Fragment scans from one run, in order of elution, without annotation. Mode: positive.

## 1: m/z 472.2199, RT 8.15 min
m/z 423.1649/100%,245.1172/91%,217.0863/89%,135.0808/83%,159.0804/80%,257.1172/80%,287.1281/79%,303.1228/79%,109.0652/78%,353.1380/78%,273.1125/78%,81.0705/77%,243.1013/76%,101.0603/76%,107.0860/75%,191.0704/73%,177.0913/73%,165.0911/72%,189.0911/69%,201.0910/69%,161.0963/69%,83.0498/68%,229.1227/67%,151.0756/66%,213.0913/66%,405.1548/65%,97.0655/64%,123.0808/64%.

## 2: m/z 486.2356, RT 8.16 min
m/z 437.1805/100%,359.1484/81%,419.1699/72%,301.1069/70%,119.0860/69%,175.0757/64%,109.0653/61%,135.0805/58%,245.1176/56%,191.1071/56%,297.1117/54%,93.0705/54%,391.1749/54%,271.1331/53%,107.0860/53%,299.1272/53%,151.0756/52%,219.1019/52%,265.1229/51%,155.0703/51%,345.1330/50%,121.1015/49%,313.2753/49%,207.1018/49%,179.0708/48%,177.0912/48%,83.0498/48%,451.1963/48%.

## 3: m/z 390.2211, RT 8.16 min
m/z 390.2195/100%,99.0809/6%,388.3208/5%,71.0862/5%,359.1481/4%,388.2596/4%,81.0706/4%,253.1217/4%,329.1373/4%,119.0859/3%,241.1223/3%,95.0860/3%,297.1120/3%,159.1167/3%,331.1529/3%,357.1688/3%,131.0857/3%,313.1443/3%,255.1375/3%,133.1014/3%,93.0705/3%,271.1330/3%,269.1174/3%,269.1533/3%,255.1016/3%,105.0703/3%,373.1646/3%,299.1276/3%.

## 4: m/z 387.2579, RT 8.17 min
m/z 387.2563/100%,97.0653/12%,119.0858/7%,95.0860/7%,327.1586/7%,93.0704/6%,81.0706/6%,185.1327/6%,355.1545/5%,267.1376/5%,121.1015/5%,105.0704/5%,133.1012/5%,57.0342/5%,145.1012/5%,107.0859/5%,327.1226/5%,269.1177/5%,275.2008/4%,69.0706/4%,355.1169/4%,109.0652/4%,147.1167/4%,123.0807/4%,171.1171/4%,163.1120/4%,241.1223/4%,159.1167/4%.

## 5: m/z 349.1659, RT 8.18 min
m/z 349.1624/100%,317.1378/50%,128.1436/50%,289.1429/46%,271.1329/43%,347.1841/40%,229.1226/37%,215.1068/36%,243.1381/32%,257.1175/31%,289.1054/30%,213.0912/30%,273.1487/30%,347.1469/29%,211.1118/28%,201.0912/27%,245.1162/26%,229.0861/26%,187.1120/26%,199.1120/25%,275.1277/25%,331.1540/25%,201.1276/25%,243.1020/25%,171.1168/25%,173.0963/24%,231.1018/24%,203.1068/24%.

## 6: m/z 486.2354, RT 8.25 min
m/z 437.1806/100%,135.0803/87%,405.1545/80%,107.0859/79%,109.0651/78%,269.1178/76%,435.1640/76%,245.1169/73%,345.1329/72%,327.1221/72%,317.1384/71%,167.0704/71%,173.0961/71%,387.1426/70%,147.0806/67%,227.1069/67%,109.1013/67%,325.1428/66%,241.1222/66%,455.1703/66%,419.1688/65%,207.1016/64%,313.1426/63%,149.0963/63%,179.0702/63%,123.0806/61%,253.1222/61%,171.1168/59%.

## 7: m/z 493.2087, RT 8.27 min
m/z 493.2043/100%,491.1883/22%,491.2260/20%,461.1773/17%,269.1173/15%,109.0651/14%,295.1338/14%,427.1748/14%,283.1323/14%,163.0756/13%,445.1860/13%,415.1753/13%,459.1995/13%,149.0961/13%,325.1425/12%,255.1376/12%,399.1800/12%,341.1384/12%,83.0497/11%,299.1279/11%,475.1947/11%,355.1534/11%,387.1433/11%,227.1065/11%,123.0806/11%,109.1015/11%,173.0959/11%,107.0859/11%.

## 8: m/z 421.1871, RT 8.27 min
m/z 421.1835/100%,390.2199/40%,389.1587/29%,419.2053/25%,288.2898/23%,329.1382/22%,419.1725/22%,361.1634/22%,343.1538/21%,311.1283/18%,301.1430/18%,283.1327/18%,371.1483/18%,231.1022/17%,387.1799/17%,255.1375/16%,255.1017/16%,227.1064/15%,257.1170/15%,241.1220/15%,313.1427/15%,271.1335/15%,199.1117/15%,109.0652/14%,269.1180/14%,327.1593/14%,203.1071/14%,403.1753/14%.

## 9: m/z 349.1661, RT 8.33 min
m/z 349.1627/100%,289.1434/49%,347.1842/48%,317.1378/38%,229.1225/38%,271.1330/38%,243.1380/34%,215.1069/34%,257.1172/34%,172.1334/31%,347.2778/29%,245.1174/29%,201.0912/27%,185.0964/27%,289.1071/26%,227.1068/26%,347.1470/26%,173.0963/25%,243.1019/25%,331.1530/25%,213.0912/25%,199.1118/25%,203.1071/24%,187.1121/24%,229.0864/23%,211.1119/23%,241.1223/23%,189.0911/22%.

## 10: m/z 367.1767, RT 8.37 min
m/z 367.1729/100%,86.0606/32%,289.1436/27%,275.1281/27%,187.1119/25%,229.1225/24%,335.1464/23%,215.1068/22%,247.1326/21%,291.1583/21%,307.1533/21%,233.1176/20%,203.1064/19%,317.1382/19%,173.0965/18%,273.1487/18%,349.1631/18%,303.1230/17%,201.0911/17%,257.1173/17%,245.1180/17%,243.1019/17%,177.0910/17%,159.0805/17%,319.1535/17%,185.0961/16%,333.1693/16%,231.1021/16%.

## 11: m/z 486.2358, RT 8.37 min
m/z 437.1811/100%,189.0913/99%,245.1173/92%,121.0652/86%,149.0963/85%,283.1329/79%,163.0754/78%,299.1282/74%,215.1070/74%,173.0965/73%,119.0859/73%,243.1381/73%,95.0862/72%,345.1337/71%,241.1223/71%,107.0860/70%,203.1069/69%,109.0653/69%,135.0809/69%,257.1173/69%,217.0861/66%,243.1015/66%,69.0343/66%,177.0911/66%,95.0497/65%,269.1178/64%,191.1066/64%,121.1015/64%.

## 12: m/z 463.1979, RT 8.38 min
m/z 463.1936/100%,461.2157/21%,431.1693/16%,461.1786/15%,385.1625/12%,445.2206/11%,403.1744/11%,325.1451/11%,447.2008/11%,173.0961/11%,343.1537/11%,109.0651/11%,415.1747/11%,295.1327/10%,311.1271/10%,251.1430/10%,355.1531/10%,371.1488/10%,341.1381/10%,107.0859/10%,157.1011/9%,167.0704/9%,387.1797/9%,243.1010/9%,163.0755/9%,227.1065/9%,269.1166/9%,191.0703/9%.

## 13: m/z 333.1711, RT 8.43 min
m/z 333.1678/100%,273.1488/41%,259.1332/41%,273.1123/37%,301.1436/36%,213.1276/27%,255.1376/27%,199.1120/27%,227.1069/26%,301.1068/26%,331.1891/25%,215.1069/25%,331.1527/25%,315.1589/24%,187.1119/24%,245.1176/24%,213.0912/24%,241.1223/23%,157.1013/22%,185.0964/22%,171.1170/22%,173.0964/22%,229.1215/22%,243.1018/21%,172.1333/21%,257.1170/20%,145.1014/20%,241.0861/20%.

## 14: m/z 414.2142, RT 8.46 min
m/z 365.1581/100%,287.1275/80%,245.1171/67%,259.1333/66%,295.1331/63%,261.1127/62%,257.1174/60%,173.0961/59%,355.1530/58%,189.0916/58%,217.1226/57%,353.1400/57%,229.1228/56%,243.1377/55%,383.1877/55%,265.1222/54%,83.0498/54%,191.1066/54%,293.1534/54%,253.1220/53%,267.1378/53%,215.1066/53%,119.0857/53%,107.0858/52%,383.1482/52%,319.1537/52%,135.0804/51%,175.0754/50%.

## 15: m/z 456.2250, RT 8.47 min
m/z 407.1706/100%,271.0963/76%,243.1018/75%,271.1326/74%,241.1224/74%,287.1278/73%,227.1069/72%,361.1648/72%,233.1176/71%,107.0859/69%,135.0805/67%,347.1493/67%,191.1068/67%,243.1590/65%,217.0864/64%,83.0498/63%,95.0859/63%,257.1174/61%,153.0547/61%,315.1225/61%,245.1175/60%,273.1118/60%,303.1228/59%,181.0861/58%,201.1277/58%,203.1070/58%,231.1017/57%,145.1012/57%.

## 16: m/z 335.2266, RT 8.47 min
m/z 215.1069/100%,275.1279/95%,83.0862/90%,95.0861/87%,303.1223/85%,217.1950/81%,69.0706/80%,235.2059/77%,335.2238/76%,187.1119/75%,233.1174/75%,109.1016/73%,133.1013/73%,275.1639/72%,317.1747/70%,229.1227/70%,257.1173/68%,303.1596/67%,243.1021/64%,173.0963/64%,201.0912/61%,171.1168/60%,81.0705/59%,243.1379/59%,97.1017/58%,107.0859/55%,57.0706/55%,271.2268/54%.

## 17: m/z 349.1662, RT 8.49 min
m/z 349.1624/100%,113.0601/54%,317.1384/45%,289.1433/44%,347.1844/41%,229.1226/38%,257.1175/35%,271.1333/33%,243.1382/30%,215.1069/28%,187.1120/26%,347.1476/26%,199.1121/25%,171.1170/25%,287.1280/25%,201.1276/24%,213.0912/24%,201.0913/24%,213.1277/24%,259.1331/24%,331.1530/23%,245.1176/23%,159.1170/22%,273.1485/22%,217.1223/22%,157.1014/22%,173.0964/22%,241.1223/22%.

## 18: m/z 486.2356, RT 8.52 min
m/z 437.1820/100%,177.0915/98%,299.1282/97%,83.0498/89%,135.0805/89%,273.1126/89%,419.1695/88%,133.1013/88%,377.1596/85%,123.0808/84%,139.0754/83%,119.0857/82%,405.1545/82%,145.1014/82%,175.1123/81%,159.0809/78%,187.1121/77%,95.0862/77%,341.1382/76%,219.1022/76%,109.1017/75%,269.1173/74%,359.1489/74%,205.0863/74%,99.0446/73%,217.0865/72%,281.1176/72%,189.0911/72%.

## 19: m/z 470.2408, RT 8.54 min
m/z 107.0861/100%,231.1017/94%,95.0861/89%,123.0807/88%,121.1015/87%,421.1861/87%,299.1282/86%,149.0964/82%,267.1382/82%,203.1071/81%,241.1226/81%,119.0860/80%,109.0653/78%,317.1389/78%,83.0498/78%,145.1013/75%,377.1597/75%,389.1593/73%,301.1437/73%,243.1017/72%,269.1171/72%,275.1277/71%,73.0655/69%,375.1805/68%,81.0706/66%,227.1068/65%,161.0962/65%,271.1335/65%.

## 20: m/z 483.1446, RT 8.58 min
m/z 483.1422/100%,81.0705/36%,121.1014/33%,93.0704/32%,107.0859/29%,95.0861/25%,147.1168/25%,139.1118/23%,133.1013/23%,149.0962/21%,119.0858/20%,137.0963/19%,105.0703/18%,67.0549/16%,69.0706/16%,269.1556/15%,289.2170/15%,135.1170/14%,123.0806/14%,109.1014/13%,481.2064/13%,171.1169/13%,159.1168/12%,145.1011/12%,373.1646/12%,97.0652/12%,290.2225/11%,131.0855/11%.

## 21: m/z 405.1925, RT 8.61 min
m/z 405.1887/100%,313.1436/18%,345.1685/17%,373.1638/13%,225.1273/12%,285.1481/12%,388.2516/12%,327.1593/12%,253.1216/11%,241.1222/11%,267.1379/11%,299.1638/11%,355.1549/10%,403.2104/10%,299.1277/10%,387.1801/10%,403.1728/10%,227.1065/10%,271.1332/10%,287.1281/10%,345.1320/10%,119.0858/9%,211.1125/9%,285.1122/9%,329.1374/9%,189.0915/9%,245.1174/9%,157.1015/9%.

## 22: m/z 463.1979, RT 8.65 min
m/z 463.1938/100%,461.2148/17%,431.1694/16%,461.1788/13%,369.1704/11%,241.1228/11%,325.1434/11%,119.0857/11%,133.1013/10%,109.0654/10%,163.0755/10%,253.1222/10%,403.1754/10%,283.1333/10%,107.0859/10%,371.1859/10%,173.0963/9%,269.1171/9%,297.1122/9%,343.1537/9%,311.1282/9%,151.0754/9%,93.0705/9%,189.0912/9%,311.1640/9%,327.1593/8%,123.0807/8%,229.1222/8%.

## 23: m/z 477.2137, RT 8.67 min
m/z 477.2093/100%,475.1938/19%,445.1853/17%,475.2311/16%,123.0807/13%,83.0496/12%,367.1538/12%,299.1274/12%,311.1640/11%,231.1015/11%,121.1014/11%,307.1323/11%,271.0961/11%,459.1990/11%,177.0910/11%,149.0962/11%,189.0908/11%,309.1479/10%,341.1746/10%,133.1013/10%,399.1803/10%,109.0652/10%,429.1913/10%,135.0804/10%,203.1068/10%,443.2054/10%,325.1427/10%,269.1169/10%.

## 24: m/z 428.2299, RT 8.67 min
m/z 379.1751/100%,259.1331/69%,203.1072/68%,83.0498/63%,107.0859/61%,269.1169/60%,159.0808/59%,181.1224/53%,301.1432/53%,215.1068/53%,229.1222/52%,333.1679/51%,199.1118/51%,185.0964/51%,73.0654/49%,237.1281/49%,369.1697/49%,241.1220/49%,161.0963/49%,323.1655/49%,309.1500/48%,119.0858/48%,179.1065/47%,361.1645/47%,347.1486/47%,317.1376/47%,133.1015/47%,149.0959/46%.

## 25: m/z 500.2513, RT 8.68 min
m/z 451.1958/100%,109.0651/94%,119.0856/79%,203.1066/76%,281.1177/76%,107.0858/72%,177.0909/71%,159.0804/70%,83.0497/70%,159.1167/68%,165.0911/65%,341.1373/65%,243.1374/63%,121.0649/63%,419.1675/62%,391.1756/62%,141.0544/62%,359.1483/62%,231.1012/61%,179.1065/61%,135.0805/60%,139.0753/59%,105.0702/59%,95.0860/58%,81.0705/57%,433.1862/57%,267.1383/56%,195.1013/56%.

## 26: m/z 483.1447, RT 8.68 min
m/z 483.1420/100%,93.0704/51%,133.1011/37%,95.0860/36%,81.0704/34%,147.1171/29%,119.0858/27%,121.1014/25%,109.0652/23%,105.0702/22%,123.0807/21%,289.2161/19%,433.1866/19%,161.1326/19%,107.0859/19%,79.0548/18%,141.0732/18%,149.0960/18%,135.1168/17%,161.0960/17%,189.1272/17%,159.1167/17%,109.1016/17%,435.1648/16%,67.0549/16%,165.0909/16%,83.0497/16%,481.2068/16%.

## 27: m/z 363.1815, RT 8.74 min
m/z 363.1783/100%,303.1586/43%,331.1541/42%,155.1068/39%,243.1383/36%,361.1626/36%,303.1215/31%,361.1996/31%,285.1486/30%,271.1332/29%,229.1226/28%,215.1070/28%,257.1536/28%,173.1174/25%,227.1069/25%,199.1115/24%,119.0858/24%,313.1445/24%,243.1021/23%,241.1222/23%,157.1012/23%,171.1169/23%,331.1179/23%,257.1172/22%,289.1423/22%,225.1279/22%,345.1687/22%,301.1432/21%.

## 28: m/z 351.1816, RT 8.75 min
m/z 351.1779/100%,349.3299/30%,319.1529/25%,273.1487/22%,187.1120/20%,231.1380/20%,291.1586/19%,203.1067/19%,291.1218/19%,215.1069/19%,259.1332/18%,333.1681/17%,201.0913/17%,301.1434/17%,173.0963/17%,217.1226/16%,275.1273/16%,259.0965/16%,241.1221/16%,185.0964/16%,213.0910/16%,349.1986/16%,171.1170/16%,107.0860/15%,231.1020/15%,189.0910/15%,175.0756/15%,213.1275/14%.

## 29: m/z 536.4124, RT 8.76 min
m/z 536.4101/100%,428.3170/12%,318.2791/10%,201.1275/9%,302.2483/9%,93.0703/7%,109.0651/7%,151.0755/7%,81.0705/6%,95.0860/6%,159.0805/6%,153.0548/6%,201.0913/6%,241.1221/6%,179.1071/6%,107.0860/6%,109.1015/6%,161.0963/6%,149.0597/6%,119.0857/5%,105.0703/5%,181.0861/5%,381.1694/5%,95.0497/5%,339.1591/5%,115.0392/5%,167.0704/5%,187.1116/5%.

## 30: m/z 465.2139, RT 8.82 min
m/z 465.2093/100%,463.1936/35%,463.2308/22%,415.1745/19%,433.1854/17%,81.0706/17%,295.1332/17%,327.1588/16%,313.1437/14%,281.1175/14%,431.2065/14%,123.0806/14%,373.1635/14%,109.0653/13%,355.1537/13%,173.0964/13%,133.1013/13%,267.1378/13%,257.1173/13%,288.2888/13%,135.0807/13%,121.1017/12%,417.1902/12%,369.1696/12%,203.1063/12%,447.2020/12%,371.1472/12%,215.1068/12%.

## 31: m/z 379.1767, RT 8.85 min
m/z 379.1713/100%,377.1945/62%,287.1281/62%,319.1520/60%,347.1476/58%,259.1331/54%,301.1431/48%,199.1119/46%,227.1068/44%,377.1564/42%,241.1223/42%,345.1693/41%,285.1486/39%,243.1379/38%,257.1176/38%,273.1490/37%,269.1174/36%,331.1535/36%,95.0861/35%,361.1635/35%,203.1066/35%,257.1537/34%,107.0859/33%,187.1119/33%,317.1742/33%,109.1016/33%,287.1642/32%,119.0857/32%.

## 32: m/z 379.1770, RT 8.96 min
m/z 379.1718/100%,377.1945/57%,347.1484/55%,287.1278/51%,301.1428/51%,259.1332/49%,319.1536/48%,347.1849/44%,269.1172/43%,285.1487/43%,317.1743/42%,241.1227/41%,229.1225/40%,199.1119/39%,243.1380/39%,227.1071/39%,345.1694/38%,271.1330/36%,255.1379/36%,301.1801/35%,203.1066/35%,303.1580/35%,157.1015/35%,245.1177/35%,107.0859/35%,187.1122/35%,201.0911/34%,171.1171/34%.

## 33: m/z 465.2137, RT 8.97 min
m/z 465.2103/100%,463.1939/35%,288.2894/34%,463.2307/19%,432.2065/17%,327.1591/17%,417.1910/17%,161.0963/17%,135.0806/16%,107.0860/15%,121.1015/15%,387.1791/14%,133.1014/14%,255.1383/14%,433.1854/14%,93.0705/13%,119.0859/13%,371.1852/13%,341.1385/13%,149.0965/13%,95.0861/13%,69.0707/13%,415.1746/13%,109.0651/13%,399.1799/12%,147.0807/12%,299.1281/12%,281.1179/12%.

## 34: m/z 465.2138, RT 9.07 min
m/z 465.2099/100%,136.1123/62%,463.1942/48%,463.2315/42%,95.0862/23%,135.0807/22%,417.1914/22%,253.1220/22%,81.0705/22%,433.1852/22%,201.0910/22%,355.1529/22%,373.1630/21%,173.0963/21%,133.1014/21%,109.0651/21%,387.1798/21%,283.1331/20%,189.0909/20%,119.0856/20%,281.1536/20%,371.1851/20%,137.1152/20%,299.1282/20%,107.0860/19%,161.0964/19%,285.1489/19%,149.0961/19%.

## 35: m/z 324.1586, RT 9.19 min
m/z 111.0444/100%,275.1046/85%,109.0652/78%,161.0962/78%,81.0705/77%,322.2521/70%,189.0911/70%,149.1201/57%,286.2742/46%,133.1013/41%,207.1018/41%,265.1222/38%,95.0860/36%,243.0785/36%,291.1586/35%,193.1224/35%,119.0859/34%,107.0860/31%,203.1068/31%,145.1014/30%,147.0805/30%,231.1379/30%,93.0705/29%,123.0806/29%,273.1849/29%,187.1120/28%,121.1014/28%,233.1172/28%.

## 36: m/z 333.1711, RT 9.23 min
m/z 333.1678/100%,273.1485/44%,301.1434/38%,331.1892/33%,213.1276/33%,251.2006/31%,255.1380/27%,259.1332/26%,241.1224/25%,331.1525/25%,171.1169/23%,95.0861/23%,185.1327/23%,201.1638/22%,199.1119/22%,273.1109/22%,229.1225/21%,257.1534/21%,187.1120/20%,145.1013/20%,227.1432/20%,215.1070/19%,213.0912/19%,121.1014/19%,173.0963/18%,231.1381/18%,185.0963/18%,245.1176/18%.

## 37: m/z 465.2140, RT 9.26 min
m/z 465.2107/100%,463.1801/67%,136.0618/40%,463.2307/34%,415.1759/34%,107.0859/31%,95.0860/27%,119.0857/27%,152.0567/27%,109.1015/25%,81.0705/25%,431.2069/24%,135.0806/24%,161.0961/23%,133.1012/23%,446.3252/22%,123.0809/22%,165.0911/22%,189.0912/21%,357.1693/20%,93.0704/20%,327.1595/20%,241.1222/20%,433.1854/20%,417.1908/20%,83.0498/20%,159.1169/20%,271.1331/20%.

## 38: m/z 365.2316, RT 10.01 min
m/z 365.2307/100%,210.2217/19%,95.0860/19%,109.1016/16%,81.0705/13%,69.0706/13%,133.1013/12%,119.0858/12%,57.0706/11%,86.0970/11%,121.1014/11%,107.0858/10%,123.0808/10%,83.0861/10%,147.1171/10%,363.2538/9%,67.0550/8%,137.0962/8%,123.1171/8%,231.2109/8%,97.1017/8%,363.2154/7%,333.1676/7%,93.0704/7%,135.1170/7%,287.1641/7%,171.1167/7%,109.0653/7%.

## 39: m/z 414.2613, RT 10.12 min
m/z 111.1172/100%,303.1588/83%,203.1279/81%,179.1066/77%,95.0860/75%,125.0962/75%,367.2109/73%,119.0858/72%,121.1015/59%,335.1851/56%,107.0859/51%,109.1016/50%,275.1640/50%,133.1012/49%,325.0930/46%,97.1017/39%,383.1842/39%,159.1167/39%,135.0806/38%,257.1532/38%,81.0705/37%,135.1170/37%,123.0806/37%,145.1013/36%,69.0705/36%,385.2219/36%,326.0903/35%,151.1117/35%.

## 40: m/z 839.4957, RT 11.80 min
m/z 583.2525/100%,839.4935/40%,329.0276/35%,270.9857/24%,584.2560/24%,301.2114/14%,288.9961/5%,313.2737/4%,95.0860/4%,198.9647/4%,585.2528/3%,109.1016/3%,339.2896/3%,81.0704/3%,330.0304/3%,481.3138/3%,228.9756/2%,286.9806/2%,71.0858/2%.

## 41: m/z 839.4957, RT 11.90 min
m/z 583.2527/100%,839.4934/42%,329.0277/38%,270.9858/26%,584.2556/23%,301.2113/16%,198.9649/5%,95.0861/5%,288.9962/5%,313.2736/5%,585.2537/4%,81.0705/4%,339.2897/4%,109.1016/4%,481.3141/3%,577.5220/3%,228.9755/2%,211.1378/2%,330.0317/2%,123.1169/2%,83.0862/2%.

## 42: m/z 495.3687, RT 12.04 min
m/z 277.2161/100%,495.3652/85%,95.0860/53%,109.1015/53%,81.0705/53%,89.0603/46%,139.1117/45%,283.1751/45%,69.0705/38%,121.1014/38%,309.2422/37%,133.0861/36%,57.0706/33%,107.0859/32%,83.0861/31%,97.1016/31%,71.0862/29%,67.0549/28%,135.1169/27%,93.0704/26%,123.1171/26%,125.0963/24%,119.0858/22%,165.1273/21%,147.1169/20%,151.1118/20%,137.0962/20%,327.0773/19%.

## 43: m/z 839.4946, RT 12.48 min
m/z 583.2524/100%,839.4928/43%,329.0275/36%,270.9857/25%,584.2557/23%,313.2734/17%,301.2112/14%,339.2892/10%,577.5191/7%,95.0860/6%,288.9967/5%,314.2770/4%,109.1016/4%,81.0705/4%,578.5226/4%,198.9647/4%,585.2546/3%,83.0861/3%,330.0303/3%,286.9808/3%,121.1013/3%,481.3143/2%,67.0549/2%,123.1171/2%,69.0705/2%,340.2927/2%.

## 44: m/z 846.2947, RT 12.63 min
m/z 239.0949/100%,225.0429/89%,221.0844/78%,299.0616/52%,295.1031/43%,167.0554/41%,149.0449/38%,369.1220/26%,73.0474/19%,91.0578/18%,281.0510/17%,240.0950/14%,227.0222/12%,226.0428/10%,222.0845/9%,300.0619/8%,370.1227/8%,296.1036/8%,355.0695/7%,618.5162/7%,95.0860/6%,313.1136/6%,285.0096/5%,81.0705/5%,109.1015/5%,97.1017/4%,241.0911/4%,69.0706/3%.

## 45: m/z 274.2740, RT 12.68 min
m/z 272.3223/100%,274.2740/11%,187.2252/3%,188.2287/2%.

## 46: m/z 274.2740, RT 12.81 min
m/z 272.3222/100%,274.2740/11%,187.2251/3%,188.2285/3%.

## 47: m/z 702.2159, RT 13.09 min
m/z 355.0700/100%,285.0097/62%,73.0475/59%,299.0617/55%,359.0284/53%,223.0638/43%,91.0579/42%,371.1012/40%,429.0889/34%,225.0431/26%,356.0704/24%,281.0511/18%,167.0556/17%,149.0450/17%,341.0179/12%,430.0888/12%,297.0824/11%,445.1202/10%,360.0284/10%,286.0098/10%,300.0618/9%,372.1023/9%,224.0636/7%,268.9783/7%,89.0602/6%,357.0679/5%,324.9866/5%,95.0860/5%.

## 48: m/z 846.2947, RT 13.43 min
m/z 239.0950/100%,225.0430/91%,221.0844/81%,299.0616/50%,149.0450/47%,295.1031/45%,369.1217/31%,167.0555/27%,73.0474/26%,281.0511/21%,227.0220/12%,355.0693/11%,91.0579/10%,240.0950/10%,226.0428/10%,313.1133/9%,209.2296/9%,296.1037/9%,370.1228/8%,300.0624/7%,222.0850/7%,285.0094/5%,207.0323/5%,227.0401/4%,301.0589/4%,241.0927/3%,618.5168/3%,209.0124/2%.

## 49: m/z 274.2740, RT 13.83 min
m/z 272.3222/100%,274.2739/11%,188.2282/3%,187.2250/3%.

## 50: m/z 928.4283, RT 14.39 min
m/z 355.0699/100%,299.0616/62%,91.0579/56%,359.0283/53%,285.0097/52%,371.1013/37%,73.0475/26%,429.0888/26%,356.0701/23%,223.0637/22%,225.0430/22%,281.0509/16%,167.0554/15%,149.0450/12%,360.0288/12%,373.0783/11%,114.0737/11%,445.1200/11%,341.0176/10%,300.0617/10%,286.0097/9%,372.1019/9%,268.9783/8%,430.0897/8%,357.0677/7%,303.0201/7%,297.0824/6%,724.5325/6%.

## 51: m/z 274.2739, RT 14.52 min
m/z 272.3222/100%,274.2739/15%,188.2286/3%,187.2251/3%.

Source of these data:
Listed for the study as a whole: Synechococcus, environmental samples
MS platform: Q Exactive HF-X
Study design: Interlaboratory comparison of LC-MS analysis of marine dissolved organic matter and algal extracts. Runs are replicate injections of DOM samples and blanks from one lab in positive mode.
Preparation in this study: Solid-phase extracted (PPL) marine DOM samples; LC-MS/MS on Q Exactive HF-X, positive ionisation, MS2 acquisition.
Sample: method: positive mode, MS2, Q Exactive HF-X
Data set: DOM Interlab-LCMS 2021 - lab 18
